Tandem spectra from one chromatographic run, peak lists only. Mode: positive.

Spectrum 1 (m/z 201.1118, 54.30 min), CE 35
182.9030 (999)

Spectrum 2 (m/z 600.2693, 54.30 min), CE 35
420.3712 (177), 429.3746 (45), 436.3340 (147), 438.3029 (999), 454.3284 (320), 479.9543 (30), 558.2471 (30), 564.5129 (40)

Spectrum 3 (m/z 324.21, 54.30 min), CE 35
212.1623 (31), 268.1948 (999)

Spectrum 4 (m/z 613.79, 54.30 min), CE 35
324.2800 (121), 326.2585 (121), 355.0455 (226), 411.2266 (257), 448.4548 (131), 510.1240 (321), 523.0072 (238), 524.3669 (95), 544.1882 (132), 569.4485 (132), 575.1593 (190), 577.6437 (174), 595.3054 (999), 596.7183 (154)

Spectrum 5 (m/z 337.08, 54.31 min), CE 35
195.1288 (102), 239.2051 (86), 244.2639 (83), 263.2039 (96), 277.1854 (89), 279.1823 (286), 291.0833 (569), 293.3010 (79), 295.9653 (999), 300.7089 (119), 309.2573 (105), 313.2577 (205), 314.1465 (90), 319.1693 (582)

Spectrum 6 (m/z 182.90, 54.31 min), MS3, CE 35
119.0663 (47), 136.9866 (180), 146.9903 (49), 154.8861 (52), 165.1359 (999)

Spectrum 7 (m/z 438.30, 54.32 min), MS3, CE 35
146.9858 (50), 203.1128 (65), 204.1607 (825), 218.3395 (120), 221.0266 (118), 235.2688 (57), 274.2886 (76), 292.2955 (999), 367.3219 (70), 420.7876 (200), 421.4101 (297)

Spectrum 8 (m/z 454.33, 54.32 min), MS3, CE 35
192.1790 (92), 204.0797 (191), 218.1611 (68), 220.2829 (999), 274.3265 (128), 290.2107 (210), 292.2081 (205), 308.2707 (186), 317.2422 (159), 323.3193 (266), 405.7200 (66), 437.3048 (631)

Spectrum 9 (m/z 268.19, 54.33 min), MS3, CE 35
212.1516 (999), 252.1406 (115)

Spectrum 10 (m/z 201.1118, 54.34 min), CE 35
182.8996 (999)

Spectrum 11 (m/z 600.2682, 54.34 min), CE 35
420.2576 (124), 436.3491 (212), 438.2999 (999), 454.4449 (140)

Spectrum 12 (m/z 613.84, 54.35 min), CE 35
374.2241 (290), 386.3538 (95), 439.3797 (89), 443.3721 (110), 450.4709 (142), 470.4652 (175), 479.4794 (195), 490.7848 (452), 516.3644 (231), 540.0217 (153), 551.0862 (181), 577.3785 (252), 595.4019 (908), 596.3128 (999)

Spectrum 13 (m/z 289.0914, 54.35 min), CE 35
126.9227 (520), 135.1312 (56), 144.9907 (157), 170.8635 (54), 176.8652 (108), 195.2016 (76), 198.9989 (110), 225.1841 (65), 243.1263 (181), 253.0074 (422), 269.0661 (52), 270.2658 (209), 271.2082 (999), 279.9066 (132)

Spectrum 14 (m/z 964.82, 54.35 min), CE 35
393.8842 (236), 475.4320 (130), 510.1534 (261), 563.5442 (489), 697.1246 (179), 785.3001 (315), 809.9152 (93), 934.0519 (999), 946.6331 (490), 950.3156 (718)

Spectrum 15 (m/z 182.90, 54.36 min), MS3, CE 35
115.1401 (69), 119.1465 (84), 137.1452 (217), 138.9200 (37), 141.1226 (40), 146.9545 (115), 155.1067 (161), 165.0567 (999)

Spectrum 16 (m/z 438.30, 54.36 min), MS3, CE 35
147.1105 (82), 203.1671 (84), 204.1369 (999), 218.0030 (78), 220.9637 (65), 274.7891 (168), 292.4163 (812), 420.4148 (236), 421.3587 (765)

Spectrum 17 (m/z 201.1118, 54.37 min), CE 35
182.9341 (999)

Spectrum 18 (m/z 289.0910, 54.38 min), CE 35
127.0228 (878), 144.9386 (137), 200.1122 (127), 200.8483 (121), 208.0800 (102), 210.8879 (88), 243.0606 (161), 244.1263 (95), 253.0676 (570), 259.1033 (117), 261.0307 (158), 270.3080 (362), 271.0885 (999), 280.0303 (232)

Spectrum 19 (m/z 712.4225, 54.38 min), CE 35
351.4217 (233), 512.1215 (331), 527.0290 (205), 537.1967 (337), 538.5896 (999), 546.5446 (255), 549.3491 (218), 590.3497 (320), 665.4353 (269), 666.0771 (801), 693.8680 (179), 694.5408 (287), 702.7523 (324), 703.5945 (570)

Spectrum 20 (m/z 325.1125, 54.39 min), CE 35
163.0049 (56), 163.8614 (80), 225.9311 (83), 233.0752 (193), 234.1530 (50), 253.9980 (59), 268.0500 (117), 269.1995 (999), 287.2507 (70), 289.8608 (236), 290.7668 (81), 295.0819 (62), 297.9881 (92), 308.0966 (444)

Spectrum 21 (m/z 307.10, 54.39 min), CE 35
105.0309 (80), 126.9333 (356), 145.0046 (789), 198.7721 (124), 211.1396 (84), 219.0236 (74), 221.1902 (77), 225.0146 (151), 245.2774 (118), 252.7809 (222), 263.1555 (112), 270.9228 (83), 288.9152 (999), 298.2446 (440)

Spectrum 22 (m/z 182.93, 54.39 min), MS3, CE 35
124.9146 (51), 137.0584 (191), 141.1844 (116), 147.0946 (74), 155.1415 (189), 164.9284 (999)

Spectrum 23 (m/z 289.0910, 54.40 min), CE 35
127.0108 (563), 145.0363 (68), 185.1041 (110), 189.8829 (57), 200.0829 (195), 211.0469 (137), 223.0971 (80), 225.1342 (52), 229.0716 (76), 240.9417 (108), 243.1233 (121), 253.0808 (338), 271.1788 (999), 279.9020 (227)

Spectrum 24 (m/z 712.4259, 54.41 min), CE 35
363.0431 (178), 512.5536 (186), 532.5217 (238), 538.0644 (999), 555.3605 (186), 604.3159 (536), 611.6053 (527), 622.4815 (274), 652.4568 (208), 663.1413 (245), 682.3083 (231), 693.7567 (637), 694.4176 (589), 703.8021 (863)

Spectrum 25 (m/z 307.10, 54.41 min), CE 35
117.0833 (149), 145.1099 (505), 151.1964 (79), 180.8973 (211), 202.9383 (135), 207.1205 (128), 217.1430 (143), 241.1114 (147), 249.2485 (85), 261.1597 (173), 289.1281 (999), 293.1940 (64), 297.0325 (75), 297.8842 (103)

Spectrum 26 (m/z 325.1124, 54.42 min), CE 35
235.7979 (270), 254.1684 (125), 268.2181 (295), 269.1959 (999), 270.2529 (262), 271.9907 (188), 277.2421 (98), 280.2072 (125), 284.2931 (95), 285.2025 (140), 289.8977 (783), 295.0878 (144), 308.1447 (690), 317.8020 (135)

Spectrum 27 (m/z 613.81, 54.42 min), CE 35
273.8275 (271), 277.1295 (255), 411.4432 (204), 450.2704 (144), 452.5451 (684), 469.2831 (274), 485.1039 (184), 525.7141 (235), 553.6990 (124), 555.3494 (209), 568.3812 (267), 570.4512 (217), 595.1830 (539), 596.4681 (999)

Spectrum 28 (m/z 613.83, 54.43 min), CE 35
381.3754 (221), 438.9551 (923), 493.6826 (198), 568.0301 (862), 579.3124 (204), 595.2275 (999), 604.7405 (347)

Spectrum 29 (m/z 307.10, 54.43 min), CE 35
144.9420 (430), 162.8005 (173), 181.1461 (78), 198.7771 (55), 206.9948 (105), 210.7978 (99), 217.1804 (36), 240.8514 (179), 261.1539 (463), 265.1136 (64), 266.1239 (73), 271.0316 (161), 288.9665 (999), 289.9036 (100)

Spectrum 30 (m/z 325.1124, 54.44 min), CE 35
163.0999 (102), 215.1541 (172), 233.1027 (91), 236.1526 (166), 260.1537 (95), 263.0628 (166), 268.3096 (354), 269.2253 (542), 270.2186 (285), 271.9007 (183), 280.1666 (196), 289.7647 (636), 308.0638 (999), 309.7469 (71)

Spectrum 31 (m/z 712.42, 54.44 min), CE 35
519.8610 (651), 538.4077 (999), 576.6904 (130), 668.6353 (129)

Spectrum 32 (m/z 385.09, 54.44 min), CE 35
211.0665 (32), 253.1921 (31), 258.0817 (32), 259.0816 (138), 276.9586 (356), 294.9413 (929), 323.2815 (30), 324.9856 (427), 339.0038 (98), 341.0741 (30), 342.0389 (40), 349.1190 (311), 366.9563 (999), 367.7124 (37)

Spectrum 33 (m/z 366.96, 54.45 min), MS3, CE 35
113.1137 (44), 193.2478 (60), 205.3088 (51), 235.2266 (37), 246.9762 (110), 300.9056 (137), 307.4865 (247), 318.9585 (121), 331.0485 (132), 337.0096 (509), 348.9965 (999)

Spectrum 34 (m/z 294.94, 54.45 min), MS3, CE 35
109.1734 (775), 277.0506 (999)

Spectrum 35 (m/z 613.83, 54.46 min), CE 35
286.7571 (157), 395.2783 (214), 406.3217 (445), 413.1163 (369), 449.4100 (325), 493.2375 (303), 513.2213 (999), 567.6960 (363), 569.3099 (163), 578.7529 (307), 584.7584 (214), 591.3375 (599), 595.4057 (626), 596.3902 (435)

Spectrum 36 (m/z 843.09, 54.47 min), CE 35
681.1342 (925), 814.5787 (999), 821.2506 (465), 822.2968 (399)

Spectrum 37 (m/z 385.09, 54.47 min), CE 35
255.2872 (61), 259.0374 (72), 265.0184 (167), 276.7229 (296), 282.3270 (41), 283.2482 (40), 295.0256 (748), 323.2404 (67), 324.9633 (799), 337.1230 (41), 348.9636 (285), 355.2417 (54), 366.3522 (213), 367.1178 (999)

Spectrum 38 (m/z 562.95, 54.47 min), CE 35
213.1970 (684), 338.9804 (365), 383.3470 (450), 389.2468 (340), 399.2170 (424), 412.8622 (337), 433.4461 (884), 472.0583 (294), 503.3845 (634), 523.1492 (461), 544.0443 (738), 545.4488 (999), 546.2895 (369), 549.2484 (998)

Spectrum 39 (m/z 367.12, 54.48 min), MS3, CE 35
222.5826 (38), 239.4844 (76), 241.9852 (32), 247.0479 (44), 277.2072 (137), 300.2634 (111), 307.1707 (67), 313.2735 (70), 323.3124 (90), 337.0220 (153), 339.1434 (80), 349.0217 (999)

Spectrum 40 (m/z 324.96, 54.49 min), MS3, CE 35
234.6935 (353), 238.3482 (165), 247.1164 (231), 264.9979 (726), 307.0212 (999)

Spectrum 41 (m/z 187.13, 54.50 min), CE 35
122.9974 (82), 127.0119 (103), 150.8393 (279), 155.1113 (42), 156.8062 (34), 159.0117 (59), 168.9749 (999)

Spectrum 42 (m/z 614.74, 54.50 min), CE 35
352.1564 (194), 369.1622 (418), 439.4578 (281), 443.2772 (223), 465.1790 (406), 482.3980 (254), 496.7820 (507), 532.4986 (460), 554.3680 (144), 556.2803 (390), 566.3478 (202), 578.1984 (999), 596.1390 (482), 597.2578 (790)

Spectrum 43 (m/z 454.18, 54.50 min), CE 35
392.1148 (37), 418.2680 (44), 436.2627 (999)

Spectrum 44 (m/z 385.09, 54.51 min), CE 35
258.7590 (67), 265.0750 (60), 276.9310 (445), 283.2036 (46), 294.2408 (63), 295.0168 (714), 319.0063 (81), 325.1197 (622), 336.8344 (36), 348.9550 (487), 366.4128 (303), 367.0944 (999), 368.0016 (69), 376.3262 (42)

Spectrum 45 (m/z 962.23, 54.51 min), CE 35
782.3325 (120), 943.9395 (999), 954.5606 (178)

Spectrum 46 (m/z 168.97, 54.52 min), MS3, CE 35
122.9197 (999), 141.1818 (172), 150.8092 (899)

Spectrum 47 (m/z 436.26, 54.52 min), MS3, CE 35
270.1272 (39), 300.2372 (51), 328.3482 (43), 346.3643 (72), 356.3072 (142), 371.8864 (31), 374.2009 (194), 377.6662 (44), 390.3101 (248), 392.3166 (187), 408.2755 (219), 418.2194 (999)

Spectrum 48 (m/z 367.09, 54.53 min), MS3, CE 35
213.0551 (147), 247.1285 (294), 306.9355 (147), 311.0640 (460), 321.2546 (267), 323.0057 (202), 330.9510 (119), 337.1727 (399), 348.9814 (999)

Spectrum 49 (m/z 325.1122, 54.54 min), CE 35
145.0834 (39), 162.8318 (300), 212.1039 (38), 256.9094 (38), 265.2968 (92), 268.2150 (392), 269.3146 (780), 270.9824 (225), 279.3442 (63), 288.9124 (999), 297.3218 (56), 306.9739 (417)

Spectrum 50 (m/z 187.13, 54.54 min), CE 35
127.1189 (96), 140.0931 (35), 145.1560 (77), 145.9926 (70), 150.8623 (386), 157.0418 (143), 159.0960 (62), 169.0396 (999)

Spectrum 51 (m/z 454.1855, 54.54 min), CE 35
435.6902 (57), 436.3237 (999)

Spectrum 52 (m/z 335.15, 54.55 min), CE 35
160.9389 (70), 187.0732 (53), 195.0067 (53), 204.9857 (51), 229.1968 (31), 238.7430 (41), 245.1527 (94), 271.0655 (32), 274.9852 (53), 277.2410 (42), 289.1775 (367), 293.1988 (100), 307.1375 (85), 317.1902 (999)

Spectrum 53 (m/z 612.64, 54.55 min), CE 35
260.0695 (125), 284.1371 (496), 372.4103 (227), 447.3940 (411), 450.2580 (100), 569.4400 (342), 576.3285 (621), 582.1204 (252), 594.4509 (999)

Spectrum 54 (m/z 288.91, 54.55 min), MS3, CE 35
154.8949 (999), 229.1522 (948)

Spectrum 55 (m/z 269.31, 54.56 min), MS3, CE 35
213.1610 (999), 222.9946 (45), 253.2229 (104)

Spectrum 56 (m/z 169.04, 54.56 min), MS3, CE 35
94.9218 (110), 123.0816 (285), 127.1980 (271), 133.1715 (205), 139.7189 (374), 150.9443 (999)

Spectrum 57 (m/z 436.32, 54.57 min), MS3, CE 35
238.2904 (37), 256.2053 (35), 292.3819 (33), 330.3350 (124), 346.6194 (58), 348.0692 (34), 374.1747 (327), 390.2869 (300), 392.1902 (159), 400.1321 (43), 408.2668 (63), 418.3725 (999)

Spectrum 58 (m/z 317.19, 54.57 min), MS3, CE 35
187.0991 (291), 230.3562 (86), 231.0755 (70), 233.1303 (70), 247.0999 (62), 252.9937 (91), 257.1688 (170), 271.1762 (177), 273.1926 (94), 281.1616 (97), 289.3200 (194), 299.1237 (999)

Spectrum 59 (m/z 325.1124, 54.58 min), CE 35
126.9757 (54), 180.9955 (31), 217.0935 (110), 229.1212 (33), 252.8227 (49), 258.1229 (33), 258.8645 (108), 268.2081 (231), 269.2482 (335), 271.0400 (156), 288.8916 (999), 307.2218 (143)

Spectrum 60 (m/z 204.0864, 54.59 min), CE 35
95.8893 (158), 113.9652 (609), 125.9897 (216), 137.9495 (272), 143.9474 (133), 144.8829 (36), 150.0886 (130), 155.9830 (212), 167.9976 (999), 185.9678 (368)

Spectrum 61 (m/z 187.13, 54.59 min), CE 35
123.0217 (114), 126.8835 (46), 139.0193 (37), 143.0511 (51), 150.9385 (410), 157.0698 (39), 169.0390 (999)

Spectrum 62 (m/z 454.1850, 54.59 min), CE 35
436.3148 (999)

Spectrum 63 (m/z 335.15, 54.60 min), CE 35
187.0034 (37), 207.0887 (50), 244.9736 (36), 247.0609 (31), 273.1725 (37), 275.0977 (33), 279.0726 (71), 289.2403 (159), 293.3246 (50), 307.1733 (94), 317.2317 (999)

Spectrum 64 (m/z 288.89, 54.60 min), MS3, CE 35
243.0331 (999)

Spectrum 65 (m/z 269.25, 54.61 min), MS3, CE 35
212.0887 (621), 213.1370 (999), 253.3128 (115)

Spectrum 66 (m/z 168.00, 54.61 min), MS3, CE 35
98.2070 (41), 109.0550 (63), 109.9884 (999), 111.9747 (33), 122.2036 (173), 125.9491 (450), 127.0512 (202), 137.8805 (159), 149.9267 (439)

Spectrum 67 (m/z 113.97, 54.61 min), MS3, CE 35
95.8740 (999)

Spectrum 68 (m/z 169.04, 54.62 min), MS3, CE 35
80.8972 (41), 123.0612 (400), 127.2055 (96), 140.7954 (46), 150.9669 (999)

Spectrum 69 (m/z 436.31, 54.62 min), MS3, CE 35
269.8977 (60), 330.3004 (77), 336.3067 (79), 356.2431 (132), 374.2869 (350), 390.1553 (208), 392.2295 (132), 400.3253 (40), 408.3235 (192), 418.2077 (999)

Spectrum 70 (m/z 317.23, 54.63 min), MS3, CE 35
186.2477 (82), 187.1533 (367), 205.2134 (45), 241.0013 (100), 247.1849 (106), 258.9839 (34), 271.2389 (193), 281.4315 (66), 287.2935 (34), 289.2364 (269), 299.2086 (999)

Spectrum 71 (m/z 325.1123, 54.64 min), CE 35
144.8800 (55), 162.9195 (130), 210.9604 (31), 224.8929 (32), 240.7378 (61), 253.1067 (185), 258.7200 (187), 265.0947 (80), 268.2079 (678), 269.2181 (715), 270.9518 (160), 288.2221 (336), 289.0049 (999), 307.2068 (162)

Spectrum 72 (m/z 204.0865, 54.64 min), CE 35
95.9339 (245), 113.9655 (604), 126.0173 (259), 126.8643 (31), 137.9659 (350), 143.8535 (91), 149.9961 (103), 156.0282 (168), 167.9856 (999), 186.0201 (358)

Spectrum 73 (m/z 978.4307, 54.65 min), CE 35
403.2609 (199), 457.2989 (95), 507.0238 (159), 510.3342 (226), 556.4247 (124), 607.1434 (571), 675.3127 (146), 702.8005 (835), 703.4697 (318), 753.3804 (153), 756.4128 (258), 774.2350 (999), 852.7678 (273), 959.9001 (135)

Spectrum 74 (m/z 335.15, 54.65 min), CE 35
187.0665 (79), 204.9892 (31), 207.0692 (48), 251.0959 (57), 271.1466 (49), 275.1747 (65), 277.2066 (34), 279.0631 (69), 289.2210 (211), 293.1671 (57), 299.1369 (102), 305.2885 (34), 307.0768 (87), 317.1865 (999)

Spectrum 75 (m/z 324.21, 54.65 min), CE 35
268.2254 (999), 305.9423 (41)

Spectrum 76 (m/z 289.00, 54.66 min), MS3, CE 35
94.9678 (914), 241.1117 (999)

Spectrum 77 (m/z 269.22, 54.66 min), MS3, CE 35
86.2110 (50), 185.1284 (30), 212.1355 (166), 213.1472 (999), 225.3499 (42), 253.1136 (147)

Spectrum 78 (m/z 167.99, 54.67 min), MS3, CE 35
79.9152 (95), 95.7856 (42), 110.0039 (999), 125.9859 (42), 137.8807 (148), 150.0473 (740)

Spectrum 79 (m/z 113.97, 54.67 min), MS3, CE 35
95.9034 (999)

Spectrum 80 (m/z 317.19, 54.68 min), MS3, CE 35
185.3509 (125), 186.9993 (409), 189.0779 (175), 215.1665 (58), 221.1776 (37), 223.2278 (125), 229.9324 (74), 235.2336 (91), 247.1382 (55), 258.1783 (112), 271.2704 (81), 272.9803 (122), 287.2305 (312), 299.1386 (999)

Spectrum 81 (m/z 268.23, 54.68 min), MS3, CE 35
212.0897 (999), 252.2276 (40)

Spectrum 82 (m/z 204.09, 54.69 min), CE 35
95.9520 (185), 113.9354 (736), 125.9975 (204), 137.9872 (249), 143.8728 (143), 150.0131 (94), 156.0016 (176), 162.0007 (42), 167.9751 (999), 186.0857 (347)

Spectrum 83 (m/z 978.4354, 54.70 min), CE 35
390.4164 (187), 403.2284 (658), 423.4226 (132), 522.2827 (429), 556.2422 (300), 590.6826 (468), 697.0099 (78), 703.1094 (999), 756.1364 (776), 774.2468 (555), 844.3547 (273), 950.5328 (369), 960.0137 (708), 960.7018 (228)

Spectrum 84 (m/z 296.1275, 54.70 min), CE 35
212.0516 (541), 226.2032 (33), 250.2319 (38), 254.1148 (103), 255.1211 (64), 263.2980 (35), 265.2463 (56), 268.2469 (883), 278.2004 (999), 279.2005 (112)

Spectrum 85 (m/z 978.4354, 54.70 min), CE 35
403.3175 (348), 557.4531 (210), 573.2163 (139), 607.1539 (148), 629.4519 (83), 670.2229 (77), 756.1205 (66), 774.2332 (78), 775.2300 (295), 907.8123 (229), 933.3422 (144), 943.2652 (999), 952.8223 (363)

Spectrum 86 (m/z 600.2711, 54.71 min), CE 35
420.2672 (193), 436.4103 (338), 438.3483 (999), 454.3806 (302), 539.5726 (37), 582.3598 (75)

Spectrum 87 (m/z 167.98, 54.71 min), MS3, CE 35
80.0038 (38), 97.8609 (103), 109.9015 (999), 122.1236 (230), 125.9816 (513), 127.0217 (156), 138.0065 (518), 140.2117 (55), 150.0380 (525)

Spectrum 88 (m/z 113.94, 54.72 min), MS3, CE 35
95.9476 (999)

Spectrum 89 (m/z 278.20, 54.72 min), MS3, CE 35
232.2853 (36), 250.2446 (204), 260.2222 (435), 261.8753 (128), 263.0986 (999)

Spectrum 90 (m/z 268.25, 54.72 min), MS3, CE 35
79.8990 (32), 157.7755 (65), 186.1937 (36), 200.1962 (39), 212.0361 (999), 250.1328 (139)

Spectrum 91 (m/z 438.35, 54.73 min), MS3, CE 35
147.0841 (219), 172.1518 (95), 204.1445 (727), 218.2050 (53), 221.3737 (186), 274.3043 (61), 292.1186 (610), 318.1504 (145), 350.2224 (53), 420.5823 (378), 421.4382 (999)

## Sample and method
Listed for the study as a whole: food metagenome, blank sample
Mass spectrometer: LTQ-FT (Thermo Fisher Scientific)
Sample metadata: food: Honey; organism: food metagenome
Data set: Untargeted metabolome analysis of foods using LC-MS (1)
